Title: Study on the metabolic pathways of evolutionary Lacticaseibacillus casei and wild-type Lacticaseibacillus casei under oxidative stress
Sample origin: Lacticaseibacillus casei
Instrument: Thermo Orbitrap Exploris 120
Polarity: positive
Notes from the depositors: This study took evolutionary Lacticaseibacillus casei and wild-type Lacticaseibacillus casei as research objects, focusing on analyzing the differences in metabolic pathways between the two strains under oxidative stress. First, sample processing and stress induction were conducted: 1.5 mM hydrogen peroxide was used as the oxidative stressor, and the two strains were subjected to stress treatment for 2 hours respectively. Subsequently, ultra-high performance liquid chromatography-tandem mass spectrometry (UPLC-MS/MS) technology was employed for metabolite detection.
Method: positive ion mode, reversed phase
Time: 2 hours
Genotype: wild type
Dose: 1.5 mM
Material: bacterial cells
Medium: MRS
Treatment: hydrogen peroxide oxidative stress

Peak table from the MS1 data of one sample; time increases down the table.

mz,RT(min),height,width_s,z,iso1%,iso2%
189.0871,2.78,4.3e6,5,-,-,-
219.1341,2.78,2.5e6,2,-,-,-
281.1497,2.79,6.5e6,3,1,17,-
505.2364,2.79,4.2e6,2,2,47,-
469.2216,2.79,2.6e6,2,2,50,-
634.2870,2.79,2.4e6,3,-,-,-
467.9041,2.79,2.1e6,3,3,73,-
779.4166,2.79,2.9e6,2,1,35,-
348.6694,2.80,1.2e7,3,2,31,-
440.2141,2.80,9.6e6,2,2,48,-
696.3321,2.80,7.1e6,4,1,25,-
347.6797,2.80,4.3e6,2,2,36,-
512.2467,2.80,9.6e6,3,2,61,-
246.1449,2.80,8.2e6,3,1,12,-
437.2029,2.80,3.9e6,2,1,23,-
618.7838,2.80,2.2e6,3,2,55,-
634.7787,2.80,2.1e6,3,2,78,-
604.2957,2.80,2.0e6,2,1,44,-
576.7864,2.81,6.5e6,2,2,55,-
620.2779,2.81,4.8e6,2,1,32,-
488.1769,2.81,3.9e6,2,2,54,-
447.2325,2.81,1.9e6,3,2,35,-
513.7278,2.81,3.0e6,3,2,48,-
355.1615,2.82,2.8e6,3,1,19,-
699.3328,2.82,2.6e6,2,1,33,-
592.2708,2.82,2.0e6,3,2,65,-
509.2334,2.82,6.5e6,2,2,51,-
524.7628,2.82,3.4e6,2,-,-,-
266.1298,2.82,3.3e6,2,-,-,-
701.3590,2.82,3.3e6,3,1,35,-
582.2890,2.82,3.0e6,4,-,-,-
574.2720,2.82,2.2e6,3,-,-,-
400.2196,2.82,7.9e6,3,1,23,-
490.7250,2.82,7.7e6,2,2,39,-
381.7113,2.82,4.4e6,2,2,40,-
439.7279,2.82,2.7e6,2,2,35,-
387.2245,2.82,2.7e6,2,-,-,-
501.2673,2.83,1.4e7,2,1,22,-
669.3213,2.83,8.3e6,3,1,31,-
419.2147,2.83,8.1e6,2,2,43,-
470.2126,2.83,3.1e6,4,1,37,-
335.1635,2.83,2.4e6,3,2,32,-
552.2064,2.83,2.2e6,2,2,60,-
247.1290,2.83,1.3e7,2,1,13,-
399.1933,2.83,5.5e6,3,2,40,-
642.3106,2.83,5.2e6,2,1,36,-
786.3644,2.83,3.2e6,2,1,32,-
477.2196,2.84,1.3e7,2,1,21,-
441.7016,2.84,6.8e6,2,2,42,-
357.2135,2.84,4.6e6,2,1,17,-
526.2424,2.84,4.5e6,3,2,66,-
167.0998,2.84,4.0e6,2,2,16,-
598.2683,2.84,3.5e6,2,2,59,-
333.1929,2.84,3.1e6,2,1,25,-
432.7203,2.84,2.7e6,2,2,49,-
682.8307,2.84,2.7e6,2,2,96,-
456.7301,2.84,2.2e6,2,-,-,-
271.6321,2.84,2.1e6,2,-,-,-
418.7045,2.84,7.8e6,2,-,-,-
402.1929,2.84,6.2e6,2,2,37,-
525.2539,2.84,5.9e6,2,2,51,-
390.1935,2.84,3.6e6,2,2,44,-
315.1482,2.84,3.1e6,2,2,34,-
836.4033,2.84,2.4e6,2,1,28,-
541.2494,2.85,1.3e7,2,2,57,-
360.2131,2.85,1.2e7,2,1,15,-
470.2363,2.85,1.1e7,2,2,46,-
442.2420,2.85,5.8e6,2,1,19,15
797.3802,2.85,4.8e6,3,-,-,-
290.1712,2.85,3.3e6,5,-,-,-
295.1510,2.85,2.3e6,1,-,-,-
237.6497,2.85,2.2e6,3,-,-,-
837.3627,2.85,2.0e6,2,3,170,-
317.1822,2.85,4.0e6,4,1,15,-
363.2007,2.85,2.3e6,2,2,42,-
509.2478,2.85,2.1e6,1,-,-,-
399.2171,2.85,2.1e6,2,2,41,-
179.1285,2.86,5.8e6,2,2,19,-
300.6712,2.86,5.5e6,3,2,29,-
437.2147,2.86,4.3e6,2,1,22,-
799.8467,2.86,4.0e6,3,2,85,-
79.9254,2.86,3.1e6,2,-,-,-
546.2836,2.86,2.7e6,5,2,54,-
641.3280,2.86,2.0e6,2,-,-,-
79.8697,2.86,4.6e6,2,-,-,-
432.2088,2.86,3.9e6,4,-,-,-
534.2405,2.86,2.9e6,2,-,-,-
299.6816,2.86,2.4e6,3,2,31,-
497.1894,2.86,2.4e6,2,3,135,-
537.2788,2.86,2.0e6,3,-,-,-
612.2994,2.87,1.1e7,6,1,33,10
261.1446,2.87,9.9e6,2,-,-,-
288.1920,2.87,4.2e6,2,-,-,-
618.7975,2.87,4.1e6,3,2,66,-
597.7925,2.87,2.5e6,3,-,-,-
290.1606,2.87,2.5e6,2,-,-,-
486.2579,2.87,2.3e6,2,-,-,-
385.1783,2.87,2.2e6,2,-,-,-
458.2249,2.87,1.1e7,2,1,22,-
499.2152,2.87,6.9e6,3,1,22,-
243.1340,2.87,4.6e6,2,-,-,-
569.7595,2.87,2.8e6,4,-,-,-
540.2790,2.87,2.6e6,2,-,-,-
465.2382,2.88,9.5e6,2,2,50,-
304.1505,2.88,5.8e6,2,-,-,-
459.2454,2.88,4.0e6,2,-,-,-
262.1527,2.88,2.4e6,3,3,57,-
405.2116,2.88,2.7e6,2,2,57,-
333.1721,2.88,2.5e6,3,-,-,-
329.1819,2.88,2.1e6,5,-,-,-
472.2273,2.89,1.4e7,4,2,47,-
504.2490,2.89,1.4e7,3,2,50,-
343.1977,2.89,9.3e6,3,1,17,-
276.1555,2.89,8.5e6,2,1,16,-
487.2525,2.89,7.4e6,2,1,25,-
584.3042,2.89,5.9e6,2,1,36,-
463.2464,2.89,4.9e6,2,2,54,-
515.2462,2.89,3.6e6,3,1,33,-
244.1293,2.89,3.4e6,2,-,-,-
639.3106,2.89,3.1e6,3,1,41,-
475.2465,2.89,2.4e6,2,-,-,-
316.1869,2.89,2.2e6,2,-,-,-
526.2628,2.89,1.2e7,2,1,28,-
582.2888,2.89,8.3e6,2,1,36,-
286.1762,2.89,5.5e6,10,1,14,-
489.2250,2.89,5.2e6,2,-,-,-
570.2889,2.89,4.7e6,2,1,26,-
584.3395,2.89,4.7e6,3,1,27,-
408.1985,2.89,4.5e6,3,2,39,-
234.1342,2.89,3.4e6,3,-,-,-
479.5798,2.89,3.4e6,2,3,66,-
388.2191,2.89,3.3e6,2,-,-,-
442.1930,2.89,2.9e6,2,-,-,-
409.9658,2.89,2.3e6,3,-,-,-
855.8734,2.89,2.2e6,2,2,123,-
443.7361,2.89,2.1e6,2,-,-,-
434.7123,2.89,2.0e6,2,-,-,-
724.4107,2.89,4.9e6,2,1,33,-
662.8159,2.89,4.6e6,3,2,84,-
348.1776,2.89,4.2e6,2,2,29,-
546.6197,2.89,2.0e6,3,-,-,-
636.3142,2.89,2.0e6,2,-,-,-
453.5546,2.90,4.2e6,2,3,77,-
122.0965,2.90,3.5e6,2,-,-,-
436.2162,2.90,2.5e6,3,-,-,-
628.7918,2.90,2.3e6,3,-,-,-
772.3103,2.90,2.2e6,3,-,-,-
211.1078,2.90,2.0e6,4,-,-,-
219.1341,2.90,8.9e6,2,1,11,-
323.6707,2.90,5.7e6,2,2,35,-
228.1343,2.90,4.5e6,3,-,-,-
571.6120,2.90,3.0e6,3,3,105,-
911.3931,2.90,2.3e6,2,1,44,-
286.1400,2.90,2.1e6,2,-,-,-
505.7309,2.91,1.3e7,4,2,56,-
654.3024,2.91,1.3e7,3,2,61,-
489.7303,2.91,1.1e7,2,2,72,-
291.6660,2.91,9.2e6,2,2,32,-
456.1999,2.91,9.1e6,2,2,50,-
526.2425,2.91,8.7e6,2,2,57,-
487.2374,2.91,8.4e6,2,3,94,-
629.7996,2.91,7.1e6,3,2,79,-
674.8291,2.91,7.1e6,3,2,79,-
334.1611,2.91,6.4e6,2,-,-,-
312.1920,2.91,5.2e6,3,1,17,-
332.1818,2.91,5.0e6,2,-,-,-
180.1363,2.91,4.6e6,2,-,-,-
754.3369,2.91,4.4e6,3,-,-,-
730.3574,2.91,4.4e6,2,2,73,-
315.1480,2.91,3.6e6,2,2,33,-
359.2656,2.91,3.1e6,2,-,-,-
490.4820,2.91,2.8e6,2,-,-,-
697.3140,2.91,2.5e6,3,-,-,-
572.2662,2.91,2.5e6,2,-,-,-
424.5438,2.91,2.1e6,2,3,72,-
489.9812,2.91,1.2e7,2,-,-,-
332.2181,2.91,6.6e6,2,1,22,-
373.2086,2.91,5.1e6,3,-,-,-
267.6371,2.91,4.7e6,2,2,38,-
747.8583,2.91,3.3e6,2,2,77,-
573.9488,2.91,3.2e6,2,3,100,-
379.6935,2.91,2.9e6,4,-,-,-
465.7297,2.91,2.6e6,2,2,53,-
471.9043,2.91,2.0e6,3,-,-,-
355.7011,2.91,2.0e6,2,-,-,-
306.6532,2.92,8.1e6,3,2,32,-
867.3852,2.92,5.3e6,2,1,45,17
563.2831,2.92,3.3e6,2,2,75,-
457.2413,2.92,3.1e6,3,-,-,-
321.1846,2.92,3.0e6,3,2,32,-
377.6716,2.92,2.2e6,2,2,46,-
480.7227,2.92,2.1e6,4,-,-,-
343.1855,2.92,2.1e6,3,-,-,-
499.2877,2.92,7.9e6,2,1,26,-
423.2093,2.92,6.7e6,3,2,37,-
438.7382,2.92,6.3e6,2,2,55,-
522.2663,2.92,5.1e6,2,3,59,-
495.2570,2.92,5.0e6,2,1,35,-
593.7761,2.92,3.8e6,3,2,95,-
215.1391,2.92,2.9e6,3,-,-,-
344.6613,2.92,2.6e6,2,-,-,-
204.1363,2.92,2.5e6,2,-,-,-
272.1605,2.92,2.1e6,11,-,-,-
462.8625,2.92,2.0e6,2,-,-,-
74.1484,2.92,2.0e6,3,-,-,-
710.8269,2.92,2.0e6,3,2,74,-
412.2254,2.93,1.2e7,2,2,37,-
411.7274,2.93,5.5e6,2,-,-,-
519.2414,2.93,5.2e6,1,-,-,-
597.7911,2.93,5.0e6,2,2,59,-
391.2197,2.93,4.6e6,2,2,34,-
564.7676,2.93,4.5e6,2,2,67,-
568.6167,2.93,4.1e6,2,3,110,-
703.8377,2.93,3.8e6,3,2,80,-
460.7147,2.93,3.4e6,2,2,47,-
74.0927,2.93,3.3e6,2,-,-,-
696.3386,2.93,2.9e6,3,-,-,-
842.4191,2.93,2.7e6,2,3,100,-
712.3268,2.93,2.6e6,3,-,-,-
306.1451,2.93,2.4e6,2,-,-,-
371.1994,2.93,2.4e6,3,-,-,-
335.1881,2.93,2.1e6,3,2,35,-
695.3437,2.93,2.0e6,4,2,93,-
632.3168,2.93,6.0e6,3,2,55,-
487.2533,2.93,4.0e6,2,-,-,-
367.1614,2.93,3.4e6,3,-,-,-
454.2661,2.93,2.1e6,2,-,-,-
288.1920,2.93,2.1e6,2,-,-,-
306.6772,2.94,1.5e7,2,2,29,-
632.0658,2.94,5.1e6,3,2,93,-
797.3796,2.94,5.0e6,4,1,43,-
466.5726,2.94,4.2e6,3,3,59,-
336.1899,2.94,3.9e6,3,-,-,-
510.1837,2.94,3.8e6,2,-,-,-
380.1941,2.94,3.4e6,2,-,-,-
627.3157,2.94,2.3e6,4,-,-,-
810.3639,2.94,6.5e6,3,1,46,20
302.1711,2.94,5.8e6,3,-,-,-
714.3432,2.94,5.2e6,2,1,33,-
221.6241,2.94,3.0e6,3,-,-,-
463.2205,2.94,2.6e6,4,2,57,-
385.2204,2.94,2.5e6,2,-,-,-
510.9039,2.94,2.4e6,2,3,85,-
493.9801,2.94,2.0e6,2,-,-,-
519.2291,2.95,1.4e7,1,1,24,-
399.1933,2.95,5.4e6,4,2,34,-
769.8571,2.95,5.2e6,3,2,87,-
622.8075,2.95,4.8e6,2,2,59,-
575.2672,2.95,2.6e6,2,2,41,-
679.3534,2.95,6.6e6,2,1,30,-
290.1713,2.95,5.9e6,2,1,12,-
514.2440,2.95,5.9e6,2,2,62,-
626.3152,2.95,5.3e6,4,-,-,-
375.1877,2.95,4.0e6,3,-,-,-
497.2731,2.95,2.7e6,2,-,-,-
657.9707,2.95,2.1e6,3,3,132,-
357.6749,2.95,2.0e6,2,-,-,-
756.3335,2.95,2.0e6,2,2,62,-
578.2492,2.96,2.5e6,2,-,-,-
271.1766,2.96,1.2e7,2,2,22,-
332.2184,2.96,1.1e7,2,1,16,-
524.7811,2.96,9.3e6,2,2,55,-
767.3699,2.96,4.8e6,2,-,-,-
418.2014,2.96,3.7e6,3,2,45,-
683.3374,2.96,3.0e6,3,-,-,-
330.1651,2.96,2.8e6,2,-,-,-
761.8420,2.96,2.4e6,3,-,-,-
205.1261,2.96,2.0e6,2,-,-,-
588.3000,2.96,6.7e6,3,1,27,-
401.2035,2.96,5.5e6,3,1,24,-
317.1824,2.96,3.9e6,3,-,-,-
546.2604,2.96,3.4e6,2,2,54,-
599.7957,2.96,3.2e6,2,2,77,-
531.9381,2.96,3.0e6,3,3,108,-
180.1364,2.96,2.9e6,2,-,-,-
528.2793,2.96,2.7e6,3,-,-,-
294.6532,2.96,2.2e6,2,-,-,-
530.5983,2.96,2.1e6,2,3,88,-
585.7830,2.97,1.5e7,2,2,70,-
276.1557,2.97,1.5e7,2,1,14,-
263.6348,2.97,6.7e6,2,-,-,-
213.1235,2.97,5.3e6,2,-,-,-
448.1836,2.97,3.4e6,2,-,-,-
315.1817,2.97,2.8e6,2,-,-,-
572.2673,2.97,2.5e6,5,-,-,-
266.1604,2.97,2.2e6,4,-,-,-
430.2301,2.97,1.4e7,3,1,22,-
744.6904,2.97,1.2e7,2,3,120,-
519.2420,2.97,8.9e6,2,1,21,-
339.6642,2.97,7.9e6,2,2,28,-
250.1369,2.97,4.5e6,3,2,24,-
511.7731,2.97,4.3e6,2,2,68,-
368.1752,2.97,3.5e6,3,2,28,-
655.3082,2.97,2.8e6,3,2,56,-
833.3723,2.97,2.3e6,2,2,85,-
625.8111,2.97,2.1e6,2,-,-,-
360.2133,2.98,4.8e6,2,-,-,-
281.1557,2.98,3.3e6,2,-,-,-
487.2323,2.98,2.6e6,4,-,-,-
298.6798,2.98,2.4e6,2,-,-,-
320.1820,2.98,2.3e6,2,-,-,-
266.1486,2.98,2.1e6,1,-,-,-
654.8135,2.98,2.1e6,2,-,-,-
630.2729,2.98,2.0e6,4,-,-,-
600.7901,2.98,2.0e6,4,-,-,-
256.1770,2.98,2.0e6,2,-,-,-
634.3221,2.98,7.4e6,2,2,53,-
710.3484,2.98,4.1e6,3,1,42,-
371.2292,2.98,3.7e6,2,-,-,-
610.7859,2.98,3.3e6,3,2,66,-
308.1710,2.98,3.3e6,3,2,48,-
600.6043,2.98,3.3e6,2,3,89,-
440.2523,2.98,2.6e6,2,-,-,-
922.4285,2.98,2.3e6,3,1,62,-
784.8553,2.98,2.2e6,2,2,69,-
387.1694,2.98,2.1e6,2,-,-,-
461.7173,2.99,9.6e6,2,2,47,-
485.3590,2.99,5.9e6,2,1,35,-
712.3639,2.99,4.8e6,2,1,38,-
399.2356,2.99,3.9e6,2,-,-,-
497.7327,2.99,3.6e6,2,2,55,-
641.8063,2.99,3.5e6,3,2,54,-
511.7490,2.99,3.3e6,2,2,57,-
300.2018,2.99,2.2e6,7,-,-,-
456.2316,2.99,2.1e6,4,-,-,-
596.3062,2.99,2.1e6,3,-,-,-
482.2374,2.99,2.1e6,3,-,-,-
265.1709,2.99,2.0e6,2,-,-,-
338.1456,2.99,7.1e6,2,2,28,-
611.6269,2.99,5.8e6,2,3,91,-
440.2355,2.99,5.8e6,2,2,50,-
756.3536,2.99,5.3e6,2,-,-,-
219.1288,2.99,4.4e6,2,-,-,-
378.5336,2.99,3.3e6,2,3,77,-
684.3071,2.99,2.6e6,2,2,69,-
249.6737,2.99,2.5e6,2,-,-,-
244.6576,2.99,2.5e6,3,-,-,-
398.6905,2.99,2.5e6,3,-,-,-
432.2091,2.99,2.4e6,2,-,-,-
549.2465,3.00,1.3e7,2,3,79,-
728.8374,3.00,7.3e6,2,2,78,-
390.6927,3.00,5.5e6,3,2,42,-
373.2084,3.00,3.5e6,6,-,-,-
823.3652,3.00,3.4e6,2,2,99,-
661.8261,3.00,3.1e6,2,2,66,-
798.8603,3.00,3.1e6,2,2,72,-
414.2040,3.00,2.4e6,3,-,-,-
438.2448,3.00,2.2e6,2,-,-,-
433.2089,3.00,2.1e6,2,-,-,-
762.3467,3.00,2.0e6,4,-,-,-
950.9442,3.00,1.5e7,2,2,99,-
634.2951,3.00,9.0e6,2,3,114,-
800.3810,3.00,5.6e6,2,1,35,-
649.8203,3.00,4.5e6,2,2,65,-
302.2076,3.00,4.2e6,3,-,-,-
484.7440,3.00,3.5e6,3,2,54,-
324.1632,3.00,3.4e6,2,-,-,-
538.2865,3.00,3.4e6,2,2,48,-
650.9782,3.00,2.6e6,2,3,97,-
563.7729,3.00,2.5e6,3,2,92,-
617.3219,3.00,2.4e6,2,-,-,-
454.7520,3.00,2.3e6,1,-,-,-
389.2037,3.00,2.2e6,7,-,-,-
671.9807,3.00,2.0e6,3,3,73,-
469.7148,3.01,1.4e7,2,2,45,-
603.2816,3.01,1.3e7,3,1,30,-
736.3641,3.01,1.0e7,2,1,41,14
453.7197,3.01,8.6e6,2,2,39,-
302.1441,3.01,7.9e6,2,2,30,-
363.7115,3.01,7.7e6,3,2,42,-
267.4816,3.01,3.4e6,2,3,46,-
811.3959,3.01,2.9e6,2,-,-,-
593.7803,3.01,2.9e6,2,2,79,-
906.4330,3.01,2.5e6,3,1,58,-
304.1770,3.01,1.4e7,2,1,17,-
242.1863,3.01,6.7e6,2,-,-,-
368.6854,3.01,5.8e6,2,2,35,-
304.1506,3.01,5.6e6,2,-,-,-
433.5487,3.01,5.5e6,2,3,61,-
478.2503,3.01,5.3e6,3,2,67,-
233.1445,3.01,4.9e6,3,2,22,-
669.3215,3.01,4.1e6,3,1,34,-
456.2814,3.01,4.1e6,2,1,26,-
277.1183,3.01,3.6e6,2,-,-,-
938.4220,3.01,3.4e6,2,1,49,-
315.6947,3.01,2.6e6,2,2,49,-
868.4100,3.01,2.5e6,3,-,-,-
686.8348,3.01,2.3e6,2,2,84,-
343.1851,3.01,2.1e6,2,-,-,-
540.2836,3.01,2.0e6,2,-,-,-
473.2477,3.02,7.8e6,2,2,53,-
448.2025,3.02,6.1e6,3,2,40,-
650.2848,3.02,5.2e6,5,1,26,-
423.2035,3.02,3.1e6,2,2,49,-
756.8474,3.02,3.0e6,2,1,48,-
359.2292,3.02,2.8e6,2,-,-,-
720.8406,3.02,2.7e6,2,2,70,-
617.2784,3.02,2.5e6,2,-,-,-
473.2268,3.02,2.3e6,3,-,-,-
618.3254,3.02,1.3e7,3,1,37,-
